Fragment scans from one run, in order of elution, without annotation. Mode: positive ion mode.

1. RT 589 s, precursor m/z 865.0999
(865.099, 100)  (226.952, 47)  (863.569, 20)  (860.903, 20)  (841.926, 19)  (158.963, 18)  (860.953, 15)  (861.921, 15)  (362.917, 14)  (861.238, 13)  (842.246, 13)  (861.588, 13)  (860.596, 12)  (420.883, 11)  (862.251, 11)  (784.229, 10)  (725.852, 10)  (430.912, 9)  (87.045, 9)  (352.902, 9)  (320.855, 9)  (566.898, 9)  (861.710, 9)  (862.646, 9)  (556.867, 8)  (443.332, 8)  (783.534, 8)  (354.919, 7)  (609.798, 7)  (783.837, 7)  (216.919, 7)  (841.225, 7)  (861.157, 7)  (841.581, 6)  (838.408, 6)  (302.822, 6)

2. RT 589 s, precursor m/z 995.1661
(961.169, 100)  (960.664, 89)  (961.667, 74)  (959.640, 52)  (960.146, 52)  (226.951, 31)  (962.176, 24)  (962.670, 14)  (990.676, 14)  (337.108, 14)  (216.920, 7)  (937.130, 6)  (960.232, 6)  (991.176, 6)  (98.082, 6)  (498.898, 6)  (430.905, 5)  (456.832, 5)  (203.065, 5)  (471.321, 5)  (990.191, 5)  (991.242, 5)  (960.773, 5)  (995.153, 5)  (971.665, 5)  (930.649, 4)  (256.124, 4)  (692.791, 4)  (991.974, 4)  (362.936, 4)  (591.084, 4)  (693.836, 4)  (961.481, 4)  (991.488, 4)  (352.883, 4)  (961.568, 4)

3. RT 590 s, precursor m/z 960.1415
(960.144, 100)  (957.663, 13)  (958.180, 12)  (957.170, 7)  (936.630, 7)  (937.140, 5)  (226.951, 4)  (937.646, 3)  (87.043, 2)  (938.136, 2)  (447.289, 2)  (853.576, 2)  (737.495, 2)  (679.455, 1)  (879.080, 1)  (931.627, 1)  (505.336, 1)  (895.348, 1)  (203.138, 1)  (957.307, 1)  (271.154, 1)  (337.111, 1)  (958.346, 1)  (680.467, 1)  (958.475, 1)  (503.328, 1)

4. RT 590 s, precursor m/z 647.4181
(337.105, 100)  (389.250, 58)  (371.240, 40)  (331.210, 37)  (87.045, 32)  (563.382, 31)  (99.081, 30)  (505.336, 29)  (81.031, 29)  (117.090, 27)  (175.135, 26)  (621.429, 26)  (313.198, 26)  (632.440, 25)  (305.864, 25)  (215.151, 24)  (380.747, 24)  (445.272, 24)  (561.372, 24)  (206.136, 23)

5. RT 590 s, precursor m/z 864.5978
(864.604, 100)  (226.952, 35)  (860.920, 27)  (158.964, 20)  (861.620, 19)  (860.244, 18)  (861.247, 15)  (216.920, 9)  (862.558, 9)  (841.892, 9)  (556.858, 7)  (430.923, 7)  (862.640, 7)  (862.240, 7)  (841.260, 6)  (420.886, 6)  (252.870, 6)  (293.713, 6)  (783.861, 6)  (862.105, 6)  (840.888, 6)  (362.932, 6)  (380.743, 6)  (640.941, 6)  (227.953, 5)  (298.971, 5)  (795.595, 5)  (566.875, 5)  (816.830, 5)  (842.591, 5)  (320.872, 4)  (632.893, 4)  (193.083, 4)  (784.885, 4)  (815.288, 4)  (200.940, 4)

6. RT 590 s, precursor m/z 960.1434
(960.142, 100)  (957.666, 11)  (958.176, 7)  (936.631, 7)  (957.160, 6)  (937.144, 6)  (87.044, 3)  (226.949, 3)  (937.647, 2)  (938.140, 2)  (958.354, 2)  (907.644, 2)  (200.119, 1)  (545.373, 1)  (931.621, 1)  (447.289, 1)  (389.256, 1)  (958.557, 1)  (117.089, 1)  (175.133, 1)  (563.390, 1)  (795.552, 1)  (957.512, 1)  (420.889, 1)  (930.618, 1)  (931.100, 1)  (621.409, 1)

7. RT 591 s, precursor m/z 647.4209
(647.426, 100)  (337.105, 27)  (247.828, 9)  (99.079, 7)  (409.268, 7)  (505.337, 6)  (87.042, 6)  (447.290, 6)  (117.091, 5)  (621.416, 5)  (389.250, 5)  (563.379, 5)  (81.032, 5)  (467.307, 5)  (267.180, 5)  (380.247, 5)  (287.191, 4)  (186.124, 4)  (380.765, 4)  (506.333, 4)

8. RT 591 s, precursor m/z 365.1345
(365.137, 100)  (226.951, 15)  (158.964, 13)  (90.977, 9)  (243.102, 2)  (320.865, 2)  (344.275, 1)  (363.259, 1)  (298.952, 1)  (227.960, 1)  (363.181, 1)  (230.942, 1)  (182.892, 1)  (342.058, 1)  (228.951, 1)  (158.019, 1)

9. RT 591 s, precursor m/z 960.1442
(960.145, 100)  (957.168, 8)  (957.672, 7)  (958.181, 7)  (937.143, 6)  (936.633, 5)  (937.635, 3)  (226.951, 3)  (958.004, 2)  (795.556, 2)  (931.126, 2)  (737.509, 2)  (938.133, 1)  (87.044, 1)  (447.296, 1)  (313.205, 1)  (908.135, 1)  (956.984, 1)  (679.460, 1)  (853.572, 1)  (895.419, 1)  (429.282, 1)  (563.382, 1)  (389.246, 1)  (931.651, 1)  (953.805, 1)  (956.045, 1)  (930.636, 1)  (783.893, 1)

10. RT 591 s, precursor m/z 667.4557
(667.458, 100)  (648.441, 60)  (648.110, 51)  (226.951, 32)  (362.922, 22)  (648.785, 18)  (647.757, 12)  (158.962, 11)  (649.107, 11)  (430.911, 9)  (90.977, 9)  (647.440, 6)  (665.792, 5)  (101.071, 5)  (665.483, 5)  (337.108, 4)  (567.398, 4)  (589.717, 4)  (305.213, 4)  (385.231, 4)  (664.452, 4)  (311.300, 3)  (627.387, 3)

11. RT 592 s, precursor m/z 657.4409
(657.440, 100)  (226.957, 22)  (654.427, 18)  (354.906, 13)  (352.913, 11)  (184.891, 9)  (420.892, 9)  (602.790, 8)  (654.367, 8)  (553.878, 7)  (655.503, 7)  (111.047, 7)  (352.889, 7)  (235.160, 7)  (627.854, 7)  (320.862, 6)  (316.974, 6)  (317.920, 6)  (524.837, 6)  (655.129, 6)  (349.200, 6)  (630.244, 6)  (637.738, 6)  (254.983, 5)  (342.212, 5)  (603.406, 5)  (314.866, 5)  (321.758, 5)  (622.095, 5)  (205.953, 5)  (228.147, 5)  (371.243, 5)  (383.009, 5)  (654.859, 5)  (87.044, 5)  (583.392, 5)

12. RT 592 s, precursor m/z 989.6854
(989.689, 100)  (959.651, 34)  (960.663, 24)  (226.950, 21)  (961.157, 15)  (960.153, 13)  (961.674, 13)  (158.964, 9)  (783.540, 7)  (430.911, 6)  (337.105, 6)  (621.433, 6)  (987.635, 5)  (959.525, 4)  (252.876, 4)  (988.139, 4)  (987.744, 4)  (556.778, 4)  (378.982, 4)  (987.222, 4)  (362.917, 4)  (960.539, 4)  (379.924, 4)  (243.943, 4)  (977.698, 4)  (986.699, 4)  (365.129, 4)  (679.443, 4)  (685.443, 3)  (505.341, 3)  (937.143, 3)  (339.114, 3)  (365.150, 3)  (829.570, 3)  (920.943, 3)  (950.631, 3)

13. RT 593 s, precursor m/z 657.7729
(657.775, 100)  (226.952, 35)  (184.892, 21)  (352.896, 17)  (655.487, 15)  (380.234, 14)  (247.152, 12)  (243.163, 11)  (583.923, 11)  (371.243, 11)  (642.105, 11)  (252.875, 10)  (422.886, 10)  (305.206, 9)  (654.917, 9)  (655.832, 8)  (325.217, 8)  (655.875, 8)  (610.406, 8)  (111.084, 8)  (485.281, 8)  (632.432, 8)  (158.961, 7)  (456.806, 7)  (248.164, 7)  (438.296, 7)  (636.417, 7)  (360.248, 7)  (379.745, 7)

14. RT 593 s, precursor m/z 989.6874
(989.688, 100)  (960.668, 19)  (226.950, 18)  (961.155, 13)  (960.143, 11)  (959.645, 11)  (986.685, 7)  (362.925, 6)  (987.720, 4)  (966.138, 4)  (651.880, 4)  (621.424, 4)  (783.867, 3)  (785.516, 3)  (961.660, 3)  (966.188, 3)  (719.853, 3)  (986.024, 3)  (184.888, 3)  (216.922, 3)  (498.907, 3)  (981.872, 3)  (987.193, 3)  (985.691, 3)  (353.177, 2)  (901.582, 2)  (937.649, 2)  (939.610, 2)  (793.537, 2)  (599.833, 2)  (862.797, 2)  (968.335, 2)  (175.133, 2)  (310.889, 2)  (940.026, 2)  (961.293, 2)

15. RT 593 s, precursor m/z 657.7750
(657.774, 100)  (654.429, 19)  (226.951, 19)  (117.092, 13)  (216.921, 13)  (158.963, 12)  (409.269, 11)  (655.486, 10)  (184.889, 9)  (655.560, 9)  (247.169, 9)  (654.931, 9)  (352.896, 9)  (375.248, 9)  (615.977, 9)  (331.190, 8)  (361.231, 8)  (373.230, 8)  (630.461, 8)  (87.048, 7)  (261.103, 7)  (495.328, 7)  (467.319, 7)  (633.921, 7)  (655.951, 7)  (147.118, 7)  (264.176, 7)  (285.853, 7)  (337.104, 7)  (655.668, 7)  (235.158, 7)  (550.936, 7)

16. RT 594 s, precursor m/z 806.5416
(783.874, 100)  (784.211, 74)  (783.538, 68)  (226.951, 49)  (784.543, 39)  (802.881, 28)  (802.539, 21)  (803.214, 21)  (158.961, 17)  (498.902, 11)  (803.558, 10)  (362.927, 8)  (430.912, 8)  (782.862, 8)  (802.206, 7)  (784.882, 6)  (101.072, 6)  (566.907, 5)  (667.801, 4)  (783.731, 4)  (804.608, 4)  (448.287, 3)  (804.174, 3)  (567.881, 3)  (784.020, 3)  (431.915, 3)  (738.758, 3)  (412.105, 3)  (737.509, 3)  (783.368, 3)  (176.977, 3)  (719.702, 3)  (785.539, 3)  (785.216, 3)  (804.266, 3)  (667.093, 3)

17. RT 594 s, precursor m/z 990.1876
(990.189, 100)  (988.677, 37)  (960.670, 10)  (226.952, 9)  (961.176, 8)  (960.145, 7)  (959.644, 6)  (961.660, 4)  (987.195, 4)  (988.212, 2)  (735.486, 2)  (937.140, 2)  (362.924, 2)  (986.188, 2)  (987.712, 2)  (227.953, 2)  (216.918, 2)  (911.623, 2)  (447.300, 2)  (924.965, 2)  (797.557, 2)  (855.835, 2)  (963.603, 2)  (982.157, 2)  (430.916, 1)  (569.038, 1)  (783.536, 1)  (313.199, 1)  (651.856, 1)  (966.179, 1)  (986.708, 1)  (987.107, 1)  (837.045, 1)  (962.159, 1)  (981.214, 1)  (988.570, 1)

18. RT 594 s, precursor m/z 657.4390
(657.442, 100)  (226.951, 18)  (655.443, 10)  (487.836, 9)  (158.964, 9)  (216.923, 8)  (505.335, 7)  (175.134, 6)  (200.131, 6)  (545.364, 6)  (339.107, 6)  (218.007, 6)  (525.360, 6)  (633.471, 6)  (654.497, 6)  (342.233, 6)  (408.240, 6)  (654.424, 6)  (247.831, 5)  (637.679, 5)  (642.429, 5)  (655.709, 5)  (345.188, 5)  (488.973, 5)  (273.188, 5)  (420.890, 5)  (226.812, 5)  (244.172, 5)  (655.488, 5)

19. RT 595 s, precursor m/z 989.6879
(989.686, 100)  (226.951, 9)  (987.720, 6)  (987.189, 5)  (959.639, 4)  (960.153, 4)  (960.678, 4)  (986.688, 3)  (961.169, 3)  (986.198, 2)  (117.090, 2)  (505.340, 2)  (795.549, 2)  (430.905, 2)  (981.384, 2)  (99.081, 2)  (981.116, 2)  (337.104, 2)  (566.886, 2)  (216.922, 2)  (158.963, 2)  (498.891, 2)  (650.843, 2)  (265.101, 1)  (985.711, 1)  (967.154, 1)  (362.924, 1)  (965.672, 1)  (867.816, 1)  (942.024, 1)  (310.881, 1)  (414.118, 1)  (338.299, 1)  (448.314, 1)  (984.144, 1)  (986.799, 1)

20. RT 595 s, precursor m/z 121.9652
(121.966, 100)  (81.073, 2)

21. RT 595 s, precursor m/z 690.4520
(667.788, 100)  (667.453, 83)  (668.123, 51)  (668.463, 32)  (667.115, 27)  (666.779, 24)  (668.797, 13)  (688.504, 9)  (687.469, 9)  (226.952, 8)  (687.125, 7)  (687.430, 7)  (158.963, 6)  (648.373, 5)  (393.253, 5)  (343.224, 5)  (403.246, 5)  (329.884, 4)  (648.785, 4)  (667.857, 4)  (668.578, 4)  (686.429, 4)  (416.039, 4)  (216.923, 4)  (447.288, 4)  (686.466, 4)  (337.106, 4)  (435.287, 4)  (302.970, 4)  (663.497, 4)  (670.554, 4)

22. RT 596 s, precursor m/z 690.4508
(667.451, 100)  (667.786, 76)  (668.126, 53)  (668.465, 23)  (668.792, 23)  (226.951, 16)  (667.110, 11)  (690.458, 11)  (666.800, 10)  (687.451, 9)  (686.435, 8)  (158.962, 6)  (667.047, 6)  (595.420, 5)  (459.907, 5)  (686.797, 5)  (688.444, 5)  (362.925, 5)  (430.909, 4)  (488.869, 4)  (264.173, 4)  (420.886, 4)  (683.135, 4)  (216.923, 4)  (181.951, 4)  (667.356, 4)  (647.425, 4)  (666.392, 4)  (284.809, 4)  (324.032, 4)  (198.117, 3)  (647.761, 3)  (676.082, 3)  (223.174, 3)  (474.994, 3)  (325.733, 3)

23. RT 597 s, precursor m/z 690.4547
(667.789, 100)  (667.456, 78)  (668.125, 45)  (668.457, 23)  (667.110, 22)  (226.952, 16)  (666.783, 13)  (668.796, 10)  (687.141, 7)  (687.456, 6)  (669.026, 4)  (687.544, 4)  (688.605, 4)  (686.431, 3)  (420.881, 3)  (430.925, 3)  (101.066, 3)  (687.512, 3)  (487.018, 3)  (354.874, 3)  (669.132, 3)  (403.246, 3)  (352.899, 3)  (658.771, 3)  (669.184, 3)  (337.114, 2)  (290.960, 2)  (686.808, 2)  (278.935, 2)  (158.961, 2)  (669.088, 2)

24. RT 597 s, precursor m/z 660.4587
(657.774, 100)  (657.440, 85)  (658.104, 71)  (658.448, 37)  (226.950, 21)  (267.177, 17)  (389.248, 17)  (658.771, 16)  (496.328, 14)  (215.145, 13)  (247.834, 11)  (380.245, 10)  (99.084, 10)  (409.261, 9)  (505.332, 9)  (525.354, 9)  (438.292, 7)  (563.377, 7)  (101.100, 7)  (301.212, 7)  (409.770, 7)  (657.362, 7)  (81.030, 7)  (467.815, 7)  (209.138, 6)  (621.421, 6)  (325.219, 6)  (117.093, 6)  (158.963, 6)  (448.296, 5)  (351.225, 5)  (380.761, 5)  (456.849, 5)  (495.320, 5)  (657.516, 5)  (313.199, 5)

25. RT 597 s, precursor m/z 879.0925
(879.096, 100)  (226.954, 15)  (876.618, 12)  (860.947, 10)  (315.201, 8)  (845.081, 8)  (856.579, 7)  (132.988, 7)  (844.061, 7)  (844.567, 6)  (158.960, 6)  (876.131, 6)  (826.552, 6)  (217.101, 6)  (566.870, 6)  (858.611, 6)  (212.173, 6)  (87.050, 5)  (809.423, 5)  (875.657, 5)  (856.110, 5)  (150.134, 5)  (595.387, 5)  (844.900, 5)  (799.461, 5)  (818.600, 5)  (233.072, 4)  (362.931, 4)  (790.758, 4)  (591.361, 4)  (875.239, 4)  (875.770, 4)  (617.415, 4)  (496.338, 4)  (679.523, 4)  (740.305, 4)

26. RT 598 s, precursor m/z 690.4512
(667.790, 100)  (667.460, 73)  (668.124, 66)  (668.461, 31)  (668.795, 12)  (667.111, 10)  (666.779, 9)  (226.951, 9)  (690.458, 6)  (687.519, 6)  (403.242, 5)  (687.132, 5)  (420.879, 4)  (216.924, 4)  (688.469, 4)  (158.960, 4)  (668.548, 4)  (686.442, 3)  (352.899, 3)  (686.796, 3)  (184.889, 3)  (267.179, 3)  (338.335, 3)  (666.420, 3)  (561.366, 3)  (672.846, 3)  (90.976, 3)  (666.641, 3)  (669.127, 3)  (554.361, 3)  (359.214, 3)  (668.194, 3)

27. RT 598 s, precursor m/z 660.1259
(657.772, 100)  (657.437, 77)  (658.106, 71)  (658.444, 38)  (267.176, 22)  (447.296, 21)  (380.247, 17)  (389.247, 17)  (226.948, 16)  (81.031, 16)  (496.322, 14)  (438.290, 14)  (657.695, 13)  (409.265, 13)  (286.855, 12)  (158.965, 11)  (115.069, 10)  (228.817, 10)  (642.781, 10)  (252.876, 9)  (371.234, 9)  (351.744, 9)  (186.118, 8)  (206.139, 8)  (437.277, 8)  (117.091, 8)  (218.922, 8)  (409.761, 8)  (438.788, 8)  (163.000, 7)  (331.223, 7)  (445.282, 7)  (273.176, 7)  (467.335, 7)  (563.375, 7)

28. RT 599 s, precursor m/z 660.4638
(657.442, 100)  (657.773, 92)  (658.107, 65)  (247.837, 45)  (409.263, 37)  (467.813, 33)  (438.287, 28)  (389.250, 25)  (658.772, 25)  (302.207, 22)  (117.091, 20)  (226.950, 19)  (87.045, 18)  (621.416, 18)  (305.864, 17)  (233.173, 16)  (467.312, 16)  (505.340, 16)  (229.151, 14)  (273.185, 14)  (286.864, 14)  (248.162, 14)  (563.377, 14)  (439.286, 14)  (525.856, 13)  (158.964, 13)  (525.348, 13)  (175.132, 13)  (380.249, 12)  (561.336, 12)  (658.459, 12)  (351.210, 12)  (90.976, 12)  (184.887, 12)  (215.161, 11)  (217.079, 10)

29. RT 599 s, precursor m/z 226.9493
(90.976, 100)  (158.964, 22)  (226.951, 2)

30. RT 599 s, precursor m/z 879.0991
(879.094, 100)  (226.939, 11)  (876.593, 10)  (874.572, 10)  (875.653, 7)  (362.928, 7)  (843.570, 6)  (217.103, 6)  (858.085, 6)  (877.123, 5)  (337.102, 5)  (856.089, 5)  (525.288, 5)  (844.070, 4)  (860.932, 4)  (876.110, 4)  (543.030, 4)  (608.875, 4)  (861.262, 4)  (158.964, 4)  (784.192, 4)  (431.933, 4)  (697.460, 4)  (855.586, 4)  (594.952, 3)  (270.982, 3)  (387.181, 3)  (574.927, 3)  (641.828, 3)  (860.577, 3)  (257.932, 3)  (676.480, 3)  (842.970, 3)  (870.725, 3)  (875.942, 3)

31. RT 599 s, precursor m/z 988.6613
(988.661, 100)  (965.666, 10)  (986.183, 9)  (226.950, 8)  (986.689, 7)  (966.150, 7)  (966.662, 5)  (967.177, 3)  (447.293, 3)  (621.426, 3)  (87.044, 3)  (855.823, 2)  (985.766, 2)  (563.374, 2)  (679.463, 2)  (117.090, 2)  (853.602, 2)  (984.769, 2)  (738.508, 2)  (795.573, 2)  (943.663, 2)  (795.512, 2)  (959.633, 2)  (796.539, 1)  (981.681, 1)  (960.169, 1)  (175.131, 1)  (894.626, 1)  (937.132, 1)

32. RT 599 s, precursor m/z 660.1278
(657.439, 100)  (657.775, 93)  (658.107, 64)  (247.830, 52)  (117.090, 49)  (267.173, 37)  (438.288, 35)  (409.272, 34)  (371.247, 30)  (244.170, 28)  (380.251, 27)  (496.334, 23)  (525.342, 20)  (302.215, 20)  (447.294, 20)  (658.452, 19)  (331.225, 16)  (467.302, 16)  (157.122, 16)  (505.337, 16)  (467.813, 15)  (389.251, 14)  (101.099, 13)  (215.144, 13)  (351.218, 13)  (216.922, 12)  (429.269, 12)  (331.206, 12)  (657.088, 12)  (81.032, 11)  (99.080, 11)  (583.905, 10)  (206.145, 10)  (175.129, 10)  (322.204, 10)  (603.409, 10)

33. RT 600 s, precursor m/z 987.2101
(987.199, 100)  (226.952, 91)  (966.159, 62)  (965.645, 43)  (362.924, 29)  (966.653, 26)  (622.421, 25)  (967.681, 23)  (737.487, 22)  (959.629, 22)  (505.338, 21)  (365.138, 21)  (952.654, 21)  (967.168, 20)  (371.245, 20)  (389.255, 20)  (430.923, 19)  (563.358, 19)  (213.109, 18)  (81.031, 18)  (420.880, 17)  (621.438, 17)  (445.277, 17)  (983.602, 16)  (793.527, 16)  (487.325, 15)

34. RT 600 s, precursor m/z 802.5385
(802.540, 100)  (783.876, 99)  (783.541, 79)  (784.206, 78)  (226.952, 45)  (430.913, 32)  (158.963, 28)  (784.533, 20)  (498.901, 19)  (800.887, 15)  (799.566, 11)  (800.585, 10)  (487.303, 9)  (784.139, 9)  (244.180, 9)  (667.797, 9)  (81.031, 8)  (161.017, 8)  (184.888, 8)  (565.033, 8)  (566.890, 7)  (789.807, 7)  (362.924, 7)  (200.121, 7)  (800.034, 7)  (785.203, 6)  (227.957, 6)  (800.497, 6)  (531.044, 6)  (727.096, 6)  (465.229, 5)  (786.881, 5)

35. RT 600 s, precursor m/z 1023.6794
(989.681, 100)  (990.183, 76)  (990.697, 75)  (989.166, 39)  (988.664, 36)  (991.197, 20)  (226.952, 15)  (365.141, 12)  (965.677, 10)  (1023.682, 8)  (992.197, 8)  (426.386, 7)  (566.883, 6)  (362.930, 6)  (989.086, 6)  (990.300, 6)  (991.712, 5)  (1019.198, 5)  (990.012, 5)  (990.072, 5)  (966.646, 5)  (719.862, 5)  (989.267, 5)  (988.563, 4)  (243.938, 4)  (670.469, 4)  (991.121, 4)  (184.888, 4)  (865.615, 4)  (951.705, 4)  (966.068, 4)  (419.018, 4)  (478.914, 4)  (989.032, 4)  (198.977, 3)  (216.923, 3)

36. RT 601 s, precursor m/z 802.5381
(226.952, 100)  (802.547, 99)  (783.879, 76)  (783.548, 52)  (784.205, 38)  (430.915, 36)  (362.926, 20)  (784.541, 16)  (784.878, 14)  (799.516, 14)  (800.548, 14)  (498.903, 14)  (783.335, 9)  (530.925, 7)  (793.031, 7)  (799.630, 7)  (268.960, 7)  (487.300, 7)  (800.786, 6)  (800.898, 6)  (294.942, 6)  (401.223, 6)  (640.891, 6)  (782.877, 6)  (745.157, 6)  (784.031, 6)  (800.681, 6)  (158.965, 6)  (667.461, 6)  (453.418, 5)

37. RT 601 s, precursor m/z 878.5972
(878.601, 100)  (226.954, 17)  (876.616, 16)  (855.591, 14)  (860.556, 14)  (874.604, 13)  (856.093, 13)  (860.936, 12)  (874.096, 12)  (158.965, 9)  (875.077, 9)  (132.980, 9)  (784.229, 9)  (560.534, 8)  (227.956, 8)  (834.571, 8)  (875.961, 8)  (216.922, 8)  (676.859, 8)  (876.124, 8)  (875.596, 7)  (716.618, 7)  (430.908, 7)  (875.237, 7)  (828.748, 7)  (862.052, 7)  (856.571, 7)  (423.891, 7)  (344.998, 6)  (619.439, 6)  (667.476, 6)  (861.077, 6)  (861.176, 6)  (806.934, 6)  (828.099, 6)  (846.730, 6)

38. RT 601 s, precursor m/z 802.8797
(783.877, 100)  (802.876, 88)  (783.534, 72)  (226.951, 65)  (784.205, 47)  (784.549, 26)  (362.924, 19)  (158.964, 18)  (784.890, 15)  (430.907, 13)  (498.897, 13)  (800.891, 13)  (800.546, 10)  (87.044, 7)  (801.307, 6)  (392.884, 6)  (799.620, 6)  (667.444, 6)  (800.035, 6)  (171.107, 5)  (90.977, 5)  (801.210, 5)  (581.951, 5)  (227.957, 5)  (493.327, 5)  (499.914, 5)  (783.636, 5)

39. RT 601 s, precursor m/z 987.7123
(966.165, 100)  (987.713, 71)  (965.658, 65)  (986.192, 65)  (226.952, 57)  (447.301, 42)  (966.655, 37)  (679.465, 30)  (216.922, 27)  (966.612, 26)  (909.621, 25)  (430.916, 24)  (313.195, 24)  (763.496, 24)  (967.680, 24)  (737.502, 22)  (943.154, 22)  (389.259, 22)  (967.150, 21)  (719.478, 20)  (445.272, 19)  (911.617, 19)  (960.121, 19)  (99.078, 18)  (371.247, 18)  (953.633, 18)  (255.160, 18)  (243.941, 17)  (795.537, 17)

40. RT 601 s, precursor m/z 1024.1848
(989.684, 100)  (990.687, 78)  (990.184, 69)  (989.171, 53)  (226.952, 44)  (991.198, 29)  (988.661, 29)  (991.696, 20)  (1024.185, 13)  (365.133, 12)  (430.916, 7)  (988.998, 6)  (762.583, 5)  (990.026, 5)  (997.439, 5)  (200.950, 5)  (487.312, 5)  (965.670, 5)  (259.091, 5)  (981.987, 5)  (988.549, 5)  (268.961, 4)  (310.879, 4)  (990.839, 4)  (362.926, 4)  (920.215, 4)  (101.075, 4)  (516.768, 4)  (764.484, 4)  (895.865, 4)  (457.136, 4)  (1021.741, 4)  (403.113, 4)  (783.868, 4)  (989.251, 4)  (379.910, 3)

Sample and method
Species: Homo sapiens
Mass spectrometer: maXis
Material: feces
Project: Danone fermentation study
Keywords: fecal, fermentation, fermented foods
